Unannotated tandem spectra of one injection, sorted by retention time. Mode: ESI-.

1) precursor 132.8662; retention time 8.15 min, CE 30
strong (>30%): 132.866
weak (<5%): 72.090 131.007

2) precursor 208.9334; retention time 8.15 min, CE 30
strong (>30%): 134.554 50.888 95.808 134.274 98.124 100.333

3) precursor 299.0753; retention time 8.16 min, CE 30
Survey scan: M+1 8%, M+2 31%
strong (>30%): 203.066 199.374 299.075 71.616 164.881 67.689 65.516

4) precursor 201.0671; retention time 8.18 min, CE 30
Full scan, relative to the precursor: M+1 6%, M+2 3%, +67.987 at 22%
strong (>30%): 91.058
medium (5-30%): 133.079
weak (<5%): 159.046 154.946 115.069 100.973 157.099

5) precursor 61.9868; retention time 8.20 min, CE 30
strong (>30%): 61.987

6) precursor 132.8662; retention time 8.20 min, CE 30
strong (>30%): 132.866
weak (<5%): 87.044 91.058 115.002

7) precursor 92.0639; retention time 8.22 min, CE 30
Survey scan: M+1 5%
strong (>30%): 92.064
medium (5-30%): 65.013
weak (<5%): 54.023

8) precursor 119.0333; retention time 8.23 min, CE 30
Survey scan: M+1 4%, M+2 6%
strong (>30%): 59.012 71.012
medium (5-30%): 79.025

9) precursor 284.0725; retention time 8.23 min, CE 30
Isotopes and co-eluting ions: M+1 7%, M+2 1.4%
strong (>30%): 61.987
weak (<5%): 200.933 74.236 58.198 82.791 71.362

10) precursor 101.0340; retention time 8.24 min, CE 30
strong (>30%): 55.017

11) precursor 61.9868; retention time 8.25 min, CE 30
strong (>30%): 61.987
weak (<5%): 50.950

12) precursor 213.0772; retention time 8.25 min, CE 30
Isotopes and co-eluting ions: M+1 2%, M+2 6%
strong (>30%): 213.077
medium (5-30%): 149.115 64.969
weak (<5%): 147.100 63.961 136.042 58.090 92.049 129.084 89.123

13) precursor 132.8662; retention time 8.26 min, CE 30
strong (>30%): 132.866
weak (<5%): 87.044 82.063 53.944 79.075 51.000

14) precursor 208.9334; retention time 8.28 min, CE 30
strong (>30%): 201.558 56.886 106.400 50.102 86.684 80.212

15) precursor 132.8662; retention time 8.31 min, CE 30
strong (>30%): 132.866
weak (<5%): 56.333 61.740 96.790 78.197 110.151

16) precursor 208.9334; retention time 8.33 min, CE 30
strong (>30%): 65.981 180.419 109.018

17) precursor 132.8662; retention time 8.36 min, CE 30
strong (>30%): 132.866
weak (<5%): 80.208 50.828

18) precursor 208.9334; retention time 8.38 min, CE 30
strong (>30%): 201.568 197.336 88.445 51.531 155.559 52.230

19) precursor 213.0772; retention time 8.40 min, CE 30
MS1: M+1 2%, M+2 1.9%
strong (>30%): 213.077
medium (5-30%): 64.969 165.965 149.115 122.893
weak (<5%): 147.099 63.961 197.991 93.053 135.867

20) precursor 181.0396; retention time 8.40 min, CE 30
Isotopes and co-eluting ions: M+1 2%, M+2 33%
strong (>30%): 123.081
medium (5-30%): 75.029 181.039 132.988 73.014
weak (<5%): 112.984 92.918 89.023 59.012

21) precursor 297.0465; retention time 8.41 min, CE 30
strong (>30%): 123.081
medium (5-30%): 73.014 75.029
weak (<5%): 92.928

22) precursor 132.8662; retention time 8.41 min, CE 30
strong (>30%): 132.866
weak (<5%): 99.680 50.352 93.805

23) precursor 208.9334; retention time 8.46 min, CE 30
strong (>30%): 201.572 76.957 200.826 95.117 165.664 55.585

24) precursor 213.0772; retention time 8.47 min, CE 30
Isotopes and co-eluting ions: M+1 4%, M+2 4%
strong (>30%): 213.077
medium (5-30%): 64.969 149.115
weak (<5%): 147.099 63.961 165.964 137.046 197.991 92.049

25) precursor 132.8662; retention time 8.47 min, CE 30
strong (>30%): 132.866
weak (<5%): 56.066 106.151

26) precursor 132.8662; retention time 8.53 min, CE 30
strong (>30%): 132.866
weak (<5%): 110.770 101.435 114.165 61.742

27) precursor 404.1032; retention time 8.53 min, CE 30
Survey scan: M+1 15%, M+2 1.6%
strong (>30%): 61.987

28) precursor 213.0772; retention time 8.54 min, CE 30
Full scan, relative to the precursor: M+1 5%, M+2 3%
strong (>30%): 213.077
medium (5-30%): 64.969 149.115
weak (<5%): 147.099 63.961 197.990 93.052 162.997 85.056

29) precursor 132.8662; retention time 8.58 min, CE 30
strong (>30%): 132.866
weak (<5%): 124.914 82.773 103.854

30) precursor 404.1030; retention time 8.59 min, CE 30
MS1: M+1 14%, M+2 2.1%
strong (>30%): 61.987

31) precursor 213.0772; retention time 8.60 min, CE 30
strong (>30%): 213.077
medium (5-30%): 64.969 149.115
weak (<5%): 147.100 63.961 197.990 136.042

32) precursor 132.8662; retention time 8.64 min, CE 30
strong (>30%): 132.866
weak (<5%): 91.035 79.957 55.895 60.064 68.988 73.058 67.047 60.075 97.056

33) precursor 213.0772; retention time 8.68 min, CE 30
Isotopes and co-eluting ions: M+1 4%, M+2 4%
strong (>30%): 213.077
medium (5-30%): 64.969 149.115
weak (<5%): 147.100 63.961 157.014 145.060 93.052 60.010

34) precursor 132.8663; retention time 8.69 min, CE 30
strong (>30%): 132.866
weak (<5%): 65.628 72.186 121.025 105.194 108.544 58.839 56.334 50.834

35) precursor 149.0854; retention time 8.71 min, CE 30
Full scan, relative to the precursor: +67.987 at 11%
strong (>30%): 149.086 130.070 65.155 133.807 112.463 56.203

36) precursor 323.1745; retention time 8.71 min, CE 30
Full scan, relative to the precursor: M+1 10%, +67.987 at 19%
strong (>30%): 150.092
medium (5-30%): 323.175 131.075
weak (<5%): 132.081 132.059 198.985 130.069 199.005

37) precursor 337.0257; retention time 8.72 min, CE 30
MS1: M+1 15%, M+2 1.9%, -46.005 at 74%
strong (>30%): 230.003 273.994 245.999 218.003 99.924
medium (5-30%): 245.015 174.015 263.027 60.905 248.015

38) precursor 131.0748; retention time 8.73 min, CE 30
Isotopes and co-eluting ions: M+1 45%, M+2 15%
strong (>30%): 131.075
medium (5-30%): 62.160 76.813 96.250 87.063

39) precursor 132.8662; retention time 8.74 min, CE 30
strong (>30%): 132.866
weak (<5%): 115.002 104.183 102.844 120.197

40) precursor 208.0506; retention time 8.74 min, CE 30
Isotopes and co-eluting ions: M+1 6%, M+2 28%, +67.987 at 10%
strong (>30%): 150.092
medium (5-30%): 208.050
weak (<5%): 131.075 196.078 169.063 56.078 176.008

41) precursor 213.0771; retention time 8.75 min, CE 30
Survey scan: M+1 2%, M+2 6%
strong (>30%): 213.077
medium (5-30%): 145.060 64.969 149.115
weak (<5%): 63.961 147.100 127.050 197.990 140.999 50.040

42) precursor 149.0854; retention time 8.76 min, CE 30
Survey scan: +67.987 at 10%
strong (>30%): 139.048 149.086 126.417 85.747 103.753 59.222 130.070 52.881 52.084

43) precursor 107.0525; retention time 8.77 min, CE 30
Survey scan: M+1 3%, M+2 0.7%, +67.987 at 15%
strong (>30%): 75.029 73.014 107.053
weak (<5%): 94.250 54.444 99.390

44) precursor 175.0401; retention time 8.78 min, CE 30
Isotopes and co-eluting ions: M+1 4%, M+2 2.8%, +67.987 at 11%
strong (>30%): 107.053
medium (5-30%): 75.029 73.014 146.959
weak (<5%): 118.965

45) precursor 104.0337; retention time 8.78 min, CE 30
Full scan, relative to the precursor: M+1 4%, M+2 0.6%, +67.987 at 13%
strong (>30%): 74.023 72.007
medium (5-30%): 104.034
weak (<5%): 64.944

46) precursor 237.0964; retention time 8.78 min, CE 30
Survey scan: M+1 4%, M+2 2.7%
strong (>30%): 107.052
medium (5-30%): 237.096
weak (<5%): 73.014 75.029

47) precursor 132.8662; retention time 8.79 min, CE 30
strong (>30%): 132.866
weak (<5%): 95.413 103.580 116.513 104.737 50.350

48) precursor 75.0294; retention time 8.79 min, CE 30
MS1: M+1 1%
strong (>30%): 75.029
weak (<5%): 60.825

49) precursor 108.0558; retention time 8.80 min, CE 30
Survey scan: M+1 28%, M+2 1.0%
strong (>30%): 76.033 108.056 74.017 75.029
medium (5-30%): 76.026

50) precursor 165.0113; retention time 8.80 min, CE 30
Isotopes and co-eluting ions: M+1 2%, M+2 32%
strong (>30%): 107.053
medium (5-30%): 121.028 165.012
weak (<5%): 75.030 73.014 75.007 103.082 104.141

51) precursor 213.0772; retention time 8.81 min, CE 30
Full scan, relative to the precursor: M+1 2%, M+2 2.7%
strong (>30%): 213.077
medium (5-30%): 149.115 64.969
weak (<5%): 147.100 63.961

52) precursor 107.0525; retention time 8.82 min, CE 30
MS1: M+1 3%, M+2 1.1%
strong (>30%): 75.029 73.014 107.053

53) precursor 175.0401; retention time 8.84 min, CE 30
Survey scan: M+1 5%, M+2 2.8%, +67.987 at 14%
strong (>30%): 107.052
medium (5-30%): 146.959 75.030 73.014
weak (<5%): 156.943

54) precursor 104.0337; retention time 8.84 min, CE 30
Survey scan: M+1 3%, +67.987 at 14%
strong (>30%): 74.023 72.007
medium (5-30%): 104.033 70.323 89.476 67.717

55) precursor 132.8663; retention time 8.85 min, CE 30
strong (>30%): 132.866
weak (<5%): 69.189 72.371 80.217 60.393

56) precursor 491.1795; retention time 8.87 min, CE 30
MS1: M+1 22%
strong (>30%): 149.063
medium (5-30%): 105.073 131.052 130.047
weak (<5%): 68.986 253.112 304.197

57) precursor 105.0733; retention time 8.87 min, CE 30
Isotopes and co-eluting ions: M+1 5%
strong (>30%): 105.073
medium (5-30%): 67.112 98.874

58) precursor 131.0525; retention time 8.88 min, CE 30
strong (>30%): 131.053
medium (5-30%): 114.018 70.028 113.035
weak (<5%): 75.013

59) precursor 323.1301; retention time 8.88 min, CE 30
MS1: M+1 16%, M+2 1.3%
strong (>30%): 149.063 151.076
medium (5-30%): 173.058 171.045 323.131 105.073 131.053 107.086 132.059 133.065

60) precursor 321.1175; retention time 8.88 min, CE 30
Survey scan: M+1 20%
strong (>30%): 149.063
medium (5-30%): 171.045 105.073 131.052 321.117 130.046

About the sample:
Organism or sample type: Homo sapiens
Mass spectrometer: Thermo Q Exactive Plus Orbitrap
Method: HILIC, negative mode
Time: time point 2
Material: jejunum lumen supernatant
Sample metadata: factor: Time point 2
Project: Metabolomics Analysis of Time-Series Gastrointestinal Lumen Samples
